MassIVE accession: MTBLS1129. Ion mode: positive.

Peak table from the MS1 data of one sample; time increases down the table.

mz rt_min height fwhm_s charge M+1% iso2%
556.455 8.52 2.0e4 4 1 31 6
494.316 8.52 6.2e3 15 - - -
584.485 8.52 6.2e3 4 1 37 -
149.082 8.52 5.6e3 44 - - -
517.386 8.52 2.6e4 4 - - -
473.359 8.52 1.0e4 4 - - -
512.428 8.52 7.2e3 4 1 32 -
354.282 8.54 6.0e3 17 1 31 -
247.167 8.54 4.5e3 3 - - -
166.104 8.55 8.0e3 40 - - -
229.142 8.57 1.1e4 5 - - -
413.470 8.59 1.9e4 2 - - -
149.023 8.59 1.4e4 4 - - -
429.240 8.59 7.2e3 3 1 27 12
118.122 8.60 9.8e3 16 - - -
413.474 8.60 2.1e4 3 1 6 -
248.055 8.61 4.9e3 12 - - -
359.241 8.62 6.7e3 7 - - -
220.026 8.63 5.9e3 3 - - -
401.339 8.64 5.4e3 3 1 36 -
754.529 8.65 5.4e3 4 1 38 -
234.040 8.66 2.3e4 32 - - -
261.133 8.66 9.5e3 4 - - -
550.628 8.66 7.7e3 5 - - -
459.301 8.66 9.0e3 3 1 29 -
220.023 8.67 6.8e3 31 - - -
229.139 8.71 8.5e3 23 - - -
261.130 8.72 8.3e3 25 - - -
234.040 8.73 2.0e4 16 - - -
166.104 8.76 7.1e3 36 - - -
463.376 8.80 4.6e3 3 1 31 -
312.326 8.83 1.2e4 4 - - -
560.500 8.86 7.1e3 7 - - -
441.296 8.86 5.7e3 7 1 29 -
520.507 8.86 1.2e4 7 1 37 -
332.332 9.00 1.7e4 2 - - -
312.327 9.00 1.3e4 2 - - -
310.310 9.00 1.1e4 2 - - -
393.215 9.00 8.5e3 3 - - -
167.993 9.00 7.9e3 2 - - -
140.999 9.00 7.4e3 1 - - -
212.070 9.00 6.6e3 2 - - -
316.927 9.00 6.4e3 2 - - -
147.931 9.02 2.0e4 68 - - -
229.142 9.06 6.2e3 3 - - -
149.931 9.06 1.8e4 69 - - -
220.023 9.12 5.4e3 8 - - -
785.592 9.17 4.8e3 3 - - -
261.130 9.21 6.7e3 5 - - -
220.026 9.23 5.3e3 3 - - -
220.023 9.24 5.4e3 3 - - -
229.139 9.36 6.8e3 4 - - -
220.026 9.39 5.2e3 5 1 17 -
229.142 9.43 7.2e3 5 - - -
786.605 9.49 4.7e3 2 - - -
209.201 9.50 2.1e4 1 - - -
332.332 9.50 1.5e4 2 - - -
312.326 9.50 1.0e4 2 - - -
167.993 9.50 6.6e3 2 - - -
236.070 9.51 4.9e3 6 1 16 -
149.082 9.52 5.2e3 116 - - -
532.403 9.55 1.6e4 4 1 33 8
402.350 9.56 4.9e3 2 - - -
402.347 9.58 5.3e3 4 - - -
236.070 9.66 4.6e3 6 - - -
261.130 9.70 1.0e4 42 - - -
429.373 9.73 1.3e4 6 1 31 6
261.133 9.75 9.4e3 8 - - -
220.026 9.75 5.7e3 19 - - -
488.353 9.75 4.6e3 3 - - -
137.107 9.80 4.7e3 144 - - -
220.026 9.87 5.3e3 2 - - -
415.356 9.88 8.2e3 5 - - -
431.352 9.88 7.0e3 4 1 37 15
416.364 9.88 1.2e4 6 1 27 -
453.333 9.88 6.8e3 5 1 34 -
209.202 10.00 2.4e4 1 - - -
141.001 10.00 1.2e4 1 - - -
167.995 10.00 7.7e3 2 - - -
212.070 10.00 7.6e3 2 - - -
310.312 10.00 7.6e3 2 - - -
346.254 10.00 6.9e3 3 - - -
316.932 10.00 5.8e3 3 - - -
220.026 10.01 5.8e3 13 - - -
359.240 10.02 5.7e3 38 1 19 -
532.383 10.04 6.2e3 13 - - -
236.070 10.07 5.2e3 8 - - -
105.956 10.08 5.0e3 3 - - -
581.364 10.10 5.5e3 70 1 34 -
236.070 10.13 5.3e3 2 - - -
558.484 10.14 2.7e4 5 1 35 -
518.491 10.14 1.5e4 5 1 37 8
532.468 10.14 1.8e4 5 1 32 6
492.476 10.14 1.3e4 5 1 31 7
229.141 10.15 9.6e3 58 - - -
361.235 10.16 5.0e3 14 1 22 -
445.366 10.19 9.4e3 4 1 30 17
429.581 10.19 4.8e3 3 - - -
359.241 10.21 5.0e3 27 - - -
217.107 10.22 1.2e4 2 - - -
